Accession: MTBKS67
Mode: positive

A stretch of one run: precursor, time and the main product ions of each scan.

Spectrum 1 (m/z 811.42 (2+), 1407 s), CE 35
{308.32, 3%} {666.19, 12%} {666.89, 4%} {679.82, 11%} {680.47, 45%} {681.39, 2%} {722.82, 14%} {723.71, 5%}
{728.01, 4%} {736.35, 10%} {736.95, 100%} {737.89, 5%} {788.27, 10%} {788.90, 8%} {793.53, 8%} {1065.36, 3%}
{1066.45, 5%} {1164.46, 6%} {1165.43, 16%} {1166.45, 6%} {1221.49, 4%} {1222.55, 8%}

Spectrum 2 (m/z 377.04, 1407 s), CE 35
{308.01, 31%} {308.99, 100%}

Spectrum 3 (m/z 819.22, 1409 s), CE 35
{472.25, 9%} {567.59, 5%} {571.28, 6%} {665.83, 14%} {666.51, 7%} {680.01, 48%} {680.86, 7%} {687.71, 11%}
{688.57, 7%} {722.92, 7%} {728.27, 5%} {736.60, 66%} {737.42, 18%} {744.51, 21%} {745.39, 7%} {778.05, 52%}
{778.91, 8%} {786.55, 100%} {787.44, 20%} {801.56, 16%} {808.25, 8%} {809.68, 12%}

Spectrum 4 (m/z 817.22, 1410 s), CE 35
{264.51, 17%} {316.99, 18%} {332.16, 18%} {347.17, 96%} {389.98, 16%} {437.35, 31%} {441.95, 32%} {478.85, 16%}
{509.13, 26%} {539.84, 16%} {546.18, 21%} {592.27, 100%} {640.35, 23%} {675.26, 18%} {706.71, 30%} {721.05, 47%}
{735.88, 20%} {769.81, 29%} {771.59, 17%} {785.41, 20%} {798.25, 32%} {799.27, 52%}

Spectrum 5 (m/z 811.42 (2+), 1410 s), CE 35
{439.17, 4%} {666.22, 13%} {666.91, 2%} {679.91, 17%} {680.52, 41%} {681.43, 2%} {722.93, 13%} {727.99, 6%}
{736.33, 13%} {736.96, 100%} {737.95, 2%} {788.56, 17%} {793.57, 9%} {995.52, 4%} {1065.44, 3%} {1066.47, 7%}
{1164.44, 6%} {1165.52, 18%} {1166.54, 6%} {1221.67, 4%} {1222.49, 5%} {1223.33, 2%}

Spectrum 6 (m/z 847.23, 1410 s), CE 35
{339.28, 15%} {347.21, 100%} {367.23, 9%} {372.16, 12%} {389.10, 23%} {509.25, 16%} {596.29, 10%} {609.87, 23%}
{622.59, 13%} {656.40, 22%} {666.38, 17%} {671.45, 27%} {673.74, 12%} {677.24, 10%} {678.42, 21%} {688.36, 9%}
{716.89, 11%} {772.43, 34%} {811.00, 20%} {815.17, 20%} {824.84, 48%} {829.50, 48%}

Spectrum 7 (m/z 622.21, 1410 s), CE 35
{177.07, 21%} {224.22, 3%} {285.23, 3%} {373.40, 6%} {374.01, 100%}

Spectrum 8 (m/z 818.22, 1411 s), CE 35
{290.75, 7%} {308.47, 5%} {472.24, 8%} {592.39, 7%} {642.17, 6%} {665.83, 14%} {666.51, 6%} {673.89, 13%}
{679.93, 89%} {687.88, 27%} {722.29, 15%} {728.00, 7%} {729.61, 8%} {736.48, 55%} {743.92, 12%} {744.87, 10%}
{777.78, 49%} {786.36, 100%} {787.00, 16%} {795.70, 10%} {799.84, 13%} {800.86, 13%}

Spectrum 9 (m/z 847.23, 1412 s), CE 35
{303.08, 19%} {339.22, 34%} {347.06, 76%} {357.32, 37%} {435.59, 35%} {490.73, 17%} {491.40, 18%} {501.06, 22%}
{509.12, 73%} {524.18, 48%} {653.22, 25%} {685.00, 86%} {716.76, 27%} {741.32, 34%} {754.33, 32%} {758.49, 61%}
{762.45, 47%} {771.70, 100%} {772.44, 73%} {787.07, 34%} {811.44, 32%} {812.75, 92%}

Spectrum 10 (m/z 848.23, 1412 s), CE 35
{338.86, 26%} {340.28, 26%} {344.11, 54%} {345.05, 21%} {347.37, 43%} {348.27, 77%} {355.29, 16%} {533.72, 16%}
{607.43, 33%} {621.26, 37%} {643.49, 44%} {667.98, 32%} {672.62, 85%} {686.64, 31%} {692.46, 24%} {709.78, 34%}
{729.58, 21%} {773.31, 100%} {815.22, 48%} {822.73, 30%} {830.00, 32%} {832.18, 33%}

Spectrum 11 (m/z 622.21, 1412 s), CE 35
{177.21, 27%} {285.16, 3%} {374.02, 100%} {604.12, 2%}

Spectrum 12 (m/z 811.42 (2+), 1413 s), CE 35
{666.18, 14%} {667.02, 3%} {679.80, 11%} {680.48, 58%} {681.44, 4%} {722.86, 16%} {723.65, 3%} {727.82, 3%}
{728.49, 4%} {736.78, 100%} {737.45, 24%} {788.46, 19%} {793.63, 8%} {794.36, 4%} {994.47, 3%} {1065.48, 3%}
{1066.39, 7%} {1164.65, 10%} {1165.54, 17%} {1166.63, 8%} {1221.49, 3%} {1222.49, 10%}

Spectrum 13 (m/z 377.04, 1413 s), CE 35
{307.99, 28%} {309.08, 100%}

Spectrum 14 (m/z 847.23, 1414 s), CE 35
{339.42, 50%} {347.20, 68%} {389.37, 100%} {491.26, 77%} {492.27, 39%} {522.21, 32%} {545.05, 32%} {611.19, 24%}
{625.25, 38%} {666.49, 20%} {667.50, 36%} {671.20, 28%} {684.65, 46%} {685.44, 39%} {707.76, 73%} {724.19, 21%}
{737.02, 27%} {772.29, 96%} {772.99, 31%} {778.43, 25%} {808.80, 41%} {828.56, 32%}

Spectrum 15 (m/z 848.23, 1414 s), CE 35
{323.34, 7%} {332.09, 10%} {339.30, 11%} {347.20, 100%} {348.04, 48%} {355.22, 8%} {389.14, 12%} {414.24, 15%}
{421.25, 9%} {425.39, 22%} {431.77, 24%} {491.33, 14%} {510.36, 22%} {578.37, 13%} {604.66, 17%} {637.30, 10%}
{678.09, 21%} {693.07, 8%} {756.70, 10%} {773.47, 34%} {803.30, 9%} {830.12, 41%}

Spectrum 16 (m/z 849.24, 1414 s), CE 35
{347.10, 46%} {348.17, 100%} {349.19, 47%} {390.33, 46%} {437.18, 37%} {455.13, 28%} {499.18, 56%} {556.32, 14%}
{565.21, 13%} {634.59, 69%} {655.23, 12%} {673.36, 74%} {707.62, 48%} {720.52, 47%} {728.60, 64%} {732.29, 29%}
{759.43, 46%} {798.96, 33%} {816.05, 47%} {816.90, 42%} {819.34, 20%} {830.84, 75%}

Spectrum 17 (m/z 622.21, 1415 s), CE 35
{177.09, 28%} {285.14, 2%} {373.97, 100%} {406.86, 2%} {424.97, 2%}

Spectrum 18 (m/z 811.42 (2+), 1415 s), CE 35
{665.87, 4%} {666.48, 13%} {680.19, 50%} {680.99, 17%} {722.79, 14%} {723.68, 4%} {728.13, 6%} {736.72, 100%}
{737.43, 41%} {788.56, 25%} {793.12, 5%} {793.98, 9%} {802.12, 4%} {995.39, 4%} {1065.48, 5%} {1066.43, 8%}
{1164.55, 10%} {1165.57, 18%} {1166.55, 6%} {1221.59, 3%} {1222.50, 8%} {1223.48, 3%}

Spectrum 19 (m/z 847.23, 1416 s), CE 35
{291.35, 21%} {292.23, 11%} {347.11, 92%} {352.86, 12%} {389.13, 29%} {454.96, 21%} {509.08, 10%} {535.26, 10%}
{666.95, 21%} {685.38, 10%} {692.88, 17%} {718.46, 13%} {744.34, 18%} {752.22, 12%} {754.76, 45%} {764.27, 23%}
{770.15, 10%} {771.87, 24%} {772.67, 100%} {775.00, 9%} {815.22, 15%} {822.25, 14%}

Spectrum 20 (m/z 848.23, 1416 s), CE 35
{316.13, 4%} {321.08, 8%} {332.16, 7%} {339.21, 32%} {340.25, 12%} {347.08, 100%} {348.20, 40%} {351.22, 4%}
{389.10, 9%} {390.16, 10%} {413.01, 6%} {455.39, 7%} {500.88, 5%} {508.25, 3%} {671.26, 4%} {672.35, 8%}
{684.63, 5%} {704.43, 4%} {722.70, 4%} {760.13, 5%} {828.94, 18%} {832.14, 4%}

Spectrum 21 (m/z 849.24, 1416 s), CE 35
{289.32, 38%} {300.39, 19%} {340.13, 80%} {348.18, 76%} {390.27, 19%} {456.94, 33%} {477.19, 63%} {491.06, 26%}
{492.92, 42%} {509.40, 66%} {525.70, 100%} {606.55, 53%} {644.29, 25%} {655.24, 19%} {720.41, 54%} {723.49, 34%}
{725.31, 29%} {751.39, 46%} {793.02, 28%} {817.07, 25%} {829.46, 66%} {831.15, 66%}

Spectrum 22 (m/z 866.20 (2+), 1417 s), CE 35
{339.09, 3%} {443.08, 4%} {502.15, 3%} {520.04, 16%} {675.08, 8%} {693.12, 100%} {885.07, 9%} {1230.78, 14%}
{1392.90, 3%}

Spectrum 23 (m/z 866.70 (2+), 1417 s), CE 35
{339.15, 2%} {443.33, 3%} {520.37, 17%} {675.41, 4%} {693.39, 100%} {885.06, 5%} {886.11, 3%} {1230.86, 11%}
{1231.80, 8%}

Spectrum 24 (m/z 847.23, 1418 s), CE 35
{294.21, 29%} {339.21, 31%} {343.38, 15%} {347.09, 71%} {388.88, 89%} {413.25, 21%} {437.43, 15%} {486.95, 100%}
{508.95, 27%} {595.02, 95%} {680.96, 25%} {702.13, 24%} {736.93, 38%} {737.85, 63%} {786.97, 25%} {812.97, 62%}
{814.92, 23%} {822.13, 93%} {823.71, 35%} {825.17, 54%} {825.93, 35%} {829.36, 22%}

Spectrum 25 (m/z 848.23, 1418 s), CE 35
{332.96, 87%} {339.15, 43%} {339.79, 35%} {342.33, 27%} {347.22, 83%} {348.06, 98%} {389.25, 31%} {456.05, 25%}
{492.30, 29%} {524.07, 22%} {684.96, 31%} {755.40, 17%} {772.76, 31%} {779.62, 30%} {785.91, 63%} {795.29, 55%}
{799.27, 38%} {803.69, 64%} {816.56, 36%} {822.51, 32%} {829.01, 27%} {829.97, 100%}

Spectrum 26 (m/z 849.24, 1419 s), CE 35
{384.50, 15%} {486.51, 13%} {509.27, 32%} {525.47, 24%} {531.32, 14%} {572.50, 7%} {658.22, 20%} {673.38, 35%}
{702.45, 22%} {757.87, 37%} {775.38, 62%} {799.28, 77%} {805.65, 40%} {816.34, 36%} {831.59, 100%} {833.41, 24%}

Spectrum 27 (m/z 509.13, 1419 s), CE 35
{333.13, 20%} {347.04, 100%}

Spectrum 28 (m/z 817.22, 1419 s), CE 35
{289.12, 18%} {309.11, 27%} {331.95, 28%} {347.06, 100%} {351.19, 11%} {364.14, 9%} {389.12, 17%} {492.26, 7%}
{509.26, 11%} {513.15, 12%} {529.24, 10%} {536.17, 7%} {631.50, 8%} {650.26, 10%} {655.13, 13%} {712.16, 6%}
{720.25, 19%} {735.31, 9%} {785.05, 37%} {787.08, 15%} {791.41, 11%} {799.21, 22%}

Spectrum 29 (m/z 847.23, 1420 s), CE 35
{281.32, 6%} {313.92, 9%} {332.10, 32%} {339.13, 56%} {343.30, 12%} {347.19, 100%} {366.43, 8%} {388.87, 19%}
{407.31, 5%} {508.60, 10%} {509.25, 16%} {543.09, 8%} {657.35, 12%} {692.41, 23%} {715.90, 7%} {740.39, 15%}
{753.26, 12%} {759.09, 15%} {772.65, 29%} {811.30, 11%} {828.22, 6%} {829.12, 46%}

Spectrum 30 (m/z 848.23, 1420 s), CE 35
{339.36, 29%} {347.98, 29%} {388.96, 28%} {390.00, 42%} {391.11, 46%} {420.40, 12%} {494.00, 24%} {537.78, 37%}
{586.60, 11%} {592.12, 35%} {627.28, 11%} {646.44, 17%} {660.47, 17%} {671.55, 28%} {692.69, 69%} {716.38, 15%}
{724.88, 31%} {771.44, 18%} {775.06, 32%} {827.04, 100%} {829.01, 28%} {830.80, 17%}

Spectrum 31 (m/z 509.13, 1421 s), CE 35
{333.08, 46%} {347.12, 100%}

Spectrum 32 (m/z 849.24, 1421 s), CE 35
{301.27, 25%} {314.07, 34%} {341.10, 55%} {348.38, 58%} {378.98, 100%} {424.90, 28%} {425.83, 38%} {448.16, 33%}
{492.50, 42%} {511.01, 47%} {589.19, 41%} {649.39, 53%} {673.26, 84%} {687.21, 45%} {698.52, 46%} {704.05, 27%}
{726.36, 33%} {743.18, 55%} {767.43, 33%} {774.87, 65%} {817.02, 44%} {831.09, 42%}

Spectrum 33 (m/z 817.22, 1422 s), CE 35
{307.08, 6%} {332.11, 12%} {347.16, 100%} {364.14, 4%} {391.84, 10%} {393.36, 4%} {439.43, 4%} {630.64, 10%}
{637.21, 9%} {639.34, 8%} {645.74, 10%} {672.97, 7%} {686.84, 9%} {703.81, 8%} {705.44, 5%} {727.16, 6%}
{766.61, 17%} {773.07, 5%} {780.76, 4%} {784.04, 9%} {799.31, 20%} {800.32, 5%}

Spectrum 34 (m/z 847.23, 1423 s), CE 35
{273.10, 17%} {299.25, 11%} {338.80, 30%} {347.23, 47%} {389.20, 23%} {394.13, 15%} {437.24, 29%} {505.07, 17%}
{508.25, 29%} {522.04, 14%} {626.74, 24%} {663.35, 49%} {690.46, 22%} {715.56, 53%} {769.58, 24%} {772.57, 29%}
{773.27, 40%} {793.83, 17%} {815.39, 17%} {828.23, 17%} {829.23, 100%} {832.40, 13%}

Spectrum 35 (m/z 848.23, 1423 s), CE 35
{323.18, 9%} {339.29, 62%} {340.15, 11%} {347.22, 63%} {348.13, 16%} {381.09, 13%} {491.20, 18%} {491.98, 11%}
{510.20, 82%} {517.71, 44%} {523.98, 28%} {583.18, 36%} {592.61, 22%} {638.08, 14%} {675.33, 14%} {686.53, 40%}
{692.41, 12%} {754.37, 27%} {809.26, 100%} {816.11, 9%} {830.39, 20%}

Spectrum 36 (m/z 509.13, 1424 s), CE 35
{333.07, 100%} {347.10, 31%}

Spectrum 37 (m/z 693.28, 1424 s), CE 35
{287.18, 6%} {304.89, 2%} {361.31, 3%} {445.28, 3%} {625.14, 6%} {643.03, 16%} {657.14, 30%} {661.16, 19%}
{675.09, 100%}

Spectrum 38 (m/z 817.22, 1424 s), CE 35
{309.30, 12%} {340.27, 11%} {346.92, 100%} {368.30, 11%} {392.31, 15%} {397.24, 8%} {508.14, 12%} {550.06, 12%}
{557.82, 15%} {623.71, 9%} {641.56, 11%} {655.47, 22%} {686.63, 20%} {729.79, 12%} {732.28, 51%} {743.67, 13%}
{769.87, 11%} {774.35, 18%} {781.14, 13%} {795.62, 15%} {798.85, 28%} {799.54, 21%}

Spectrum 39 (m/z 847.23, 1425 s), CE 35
{261.42, 47%} {305.35, 29%} {339.00, 56%} {347.12, 65%} {371.29, 13%} {386.46, 22%} {389.09, 22%} {394.39, 25%}
{422.53, 27%} {491.86, 20%} {495.95, 41%} {508.80, 13%} {517.91, 76%} {643.11, 14%} {669.37, 15%} {671.54, 13%}
{684.74, 17%} {719.06, 26%} {729.29, 17%} {815.23, 21%} {828.61, 43%} {829.34, 100%}

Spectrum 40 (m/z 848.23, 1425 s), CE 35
{336.03, 19%} {339.03, 19%} {339.88, 19%} {347.23, 51%} {348.18, 28%} {359.29, 61%} {379.57, 20%} {389.06, 24%}
{424.39, 21%} {447.31, 38%} {493.50, 15%} {509.00, 26%} {671.96, 45%} {680.15, 37%} {681.00, 23%} {685.55, 73%}
{686.20, 17%} {701.15, 37%} {751.39, 40%} {774.41, 100%} {829.82, 21%} {830.49, 95%}

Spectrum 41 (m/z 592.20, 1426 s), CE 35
{177.19, 27%} {344.10, 100%} {416.15, 2%}

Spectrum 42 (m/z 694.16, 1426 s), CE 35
{287.93, 5%} {306.05, 3%} {335.02, 3%} {361.21, 2%} {445.41, 4%} {626.14, 3%} {644.04, 18%} {658.29, 34%}
{662.10, 31%} {675.54, 6%} {676.15, 100%}

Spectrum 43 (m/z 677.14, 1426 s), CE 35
{490.22, 3%} {492.23, 4%} {506.38, 3%} {520.23, 30%} {522.19, 100%} {538.29, 4%} {542.55, 3%} {627.28, 2%}
{641.15, 4%} {645.16, 11%} {659.06, 12%}

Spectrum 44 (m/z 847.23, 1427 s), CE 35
{269.24, 3%} {332.17, 31%} {339.01, 42%} {345.88, 5%} {347.17, 100%} {389.40, 12%} {423.30, 11%} {518.23, 28%}
{590.37, 8%} {603.52, 9%} {650.29, 9%} {680.07, 16%} {685.15, 70%} {690.33, 10%} {771.92, 30%} {803.14, 10%}
{814.89, 45%} {829.37, 5%} {830.39, 18%}

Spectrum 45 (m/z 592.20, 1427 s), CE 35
{177.20, 25%} {344.17, 100%} {416.17, 3%}

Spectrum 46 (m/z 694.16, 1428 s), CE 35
{214.51, 5%} {252.23, 3%} {287.27, 3%} {425.05, 2%} {427.10, 3%} {474.34, 8%} {565.49, 2%} {626.05, 5%}
{644.12, 19%} {645.86, 6%} {658.09, 19%} {662.14, 12%} {676.14, 100%}

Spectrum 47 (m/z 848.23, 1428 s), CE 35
{270.12, 7%} {346.95, 14%} {348.27, 10%} {469.29, 18%} {493.40, 31%} {509.27, 17%} {519.18, 19%} {535.45, 10%}
{536.58, 18%} {566.07, 32%} {592.42, 22%} {654.47, 35%} {679.77, 16%} {685.07, 47%} {686.18, 38%} {747.04, 7%}
{796.56, 19%} {797.34, 34%} {805.46, 8%} {830.03, 100%}

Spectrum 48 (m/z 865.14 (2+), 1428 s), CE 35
{365.37, 12%} {406.31, 39%} {441.29, 19%} {469.28, 35%} {498.38, 20%} {688.82, 100%} {703.06, 47%} {733.50, 32%}
{790.30, 30%} {821.43, 15%} {846.60, 78%} {853.31, 29%} {854.28, 17%} {1147.46, 48%}

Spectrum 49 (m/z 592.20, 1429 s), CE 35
{177.17, 27%} {344.11, 100%} {416.22, 3%}

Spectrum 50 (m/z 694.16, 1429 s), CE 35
{209.13, 2%} {293.08, 3%} {308.31, 4%} {311.32, 5%} {314.98, 3%} {342.25, 3%} {446.16, 6%} {466.65, 11%}
{474.83, 8%} {476.34, 4%} {483.23, 6%} {492.43, 5%} {547.37, 4%} {616.44, 4%} {617.25, 6%} {621.68, 3%}
{644.21, 33%} {658.19, 63%} {660.95, 13%} {662.05, 10%} {665.70, 3%} {676.14, 100%}

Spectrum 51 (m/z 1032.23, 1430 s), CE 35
{438.93, 14%} {706.88, 83%} {708.40, 74%} {782.74, 49%} {885.22, 100%}

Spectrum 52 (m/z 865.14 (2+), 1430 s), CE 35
{268.48, 28%} {570.41, 60%} {578.90, 40%} {635.29, 34%} {640.30, 22%} {641.68, 24%} {659.33, 51%} {689.21, 34%}
{690.21, 100%} {817.45, 20%} {833.37, 32%}

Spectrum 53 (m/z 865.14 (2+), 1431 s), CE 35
{417.38, 10%} {422.07, 44%} {541.64, 15%} {671.33, 21%} {680.05, 34%} {689.03, 100%} {718.01, 10%} {742.31, 17%}
{837.50, 60%} {1241.92, 40%}

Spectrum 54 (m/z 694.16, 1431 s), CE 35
{225.50, 5%} {282.29, 5%} {286.88, 12%} {288.10, 39%} {293.02, 22%} {339.90, 8%} {343.35, 5%} {361.25, 3%}
{387.16, 4%} {442.44, 7%} {466.63, 14%} {482.27, 4%} {506.48, 4%} {510.92, 8%} {518.67, 6%} {592.43, 7%}
{602.36, 11%} {644.22, 39%} {650.16, 8%} {661.84, 22%} {676.19, 100%} {679.07, 4%}

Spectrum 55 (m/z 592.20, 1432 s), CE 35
{177.15, 23%} {344.14, 100%} {416.20, 4%}

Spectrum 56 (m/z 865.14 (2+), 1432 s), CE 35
{620.05, 29%} {657.44, 23%} {688.88, 49%} {701.78, 66%} {743.55, 33%} {765.91, 100%} {833.05, 27%} {847.16, 27%}
{1150.43, 17%}

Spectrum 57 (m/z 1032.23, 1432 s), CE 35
{873.56, 100%}

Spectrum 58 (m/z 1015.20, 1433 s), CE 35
{659.04, 61%} {858.37, 100%}

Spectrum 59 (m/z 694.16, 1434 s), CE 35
{293.33, 14%} {304.39, 10%} {308.40, 7%} {310.95, 18%} {344.26, 9%} {356.20, 7%} {390.97, 7%} {425.09, 18%}
{446.21, 13%} {466.32, 9%} {467.11, 8%} {473.49, 7%} {481.79, 8%} {484.24, 12%} {487.25, 12%} {526.25, 9%}
{618.39, 5%} {619.53, 7%} {644.20, 38%} {658.35, 8%} {662.03, 13%} {676.19, 100%}

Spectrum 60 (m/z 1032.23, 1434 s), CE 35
{522.84, 16%} {729.29, 32%} {784.46, 40%} {790.70, 17%} {830.31, 29%} {856.22, 53%} {970.35, 100%}

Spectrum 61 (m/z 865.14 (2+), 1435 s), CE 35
{459.34, 35%} {612.22, 100%} {617.29, 34%} {632.37, 21%} {689.37, 16%} {844.23, 21%} {1072.21, 92%}

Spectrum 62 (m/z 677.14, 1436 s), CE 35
{311.29, 64%} {337.40, 49%} {353.27, 14%} {398.22, 11%} {457.49, 7%} {479.40, 10%} {484.84, 6%} {485.57, 10%}
{494.79, 21%} {497.43, 19%} {501.09, 12%} {520.19, 43%} {522.21, 100%} {577.26, 12%} {583.23, 19%} {589.74, 37%}
{605.05, 12%} {615.19, 23%} {627.22, 13%} {633.26, 6%} {645.07, 33%} {659.32, 38%}

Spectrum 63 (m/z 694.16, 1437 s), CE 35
{216.85, 8%} {263.25, 6%} {281.05, 6%} {288.15, 7%} {293.26, 33%} {371.42, 7%} {373.36, 9%} {396.82, 6%}
{424.47, 9%} {427.45, 15%} {428.16, 11%} {466.93, 44%} {484.03, 10%} {527.22, 13%} {532.28, 5%} {540.57, 5%}
{644.12, 23%} {657.47, 5%} {658.25, 46%} {662.46, 17%} {674.86, 5%} {676.15, 100%}
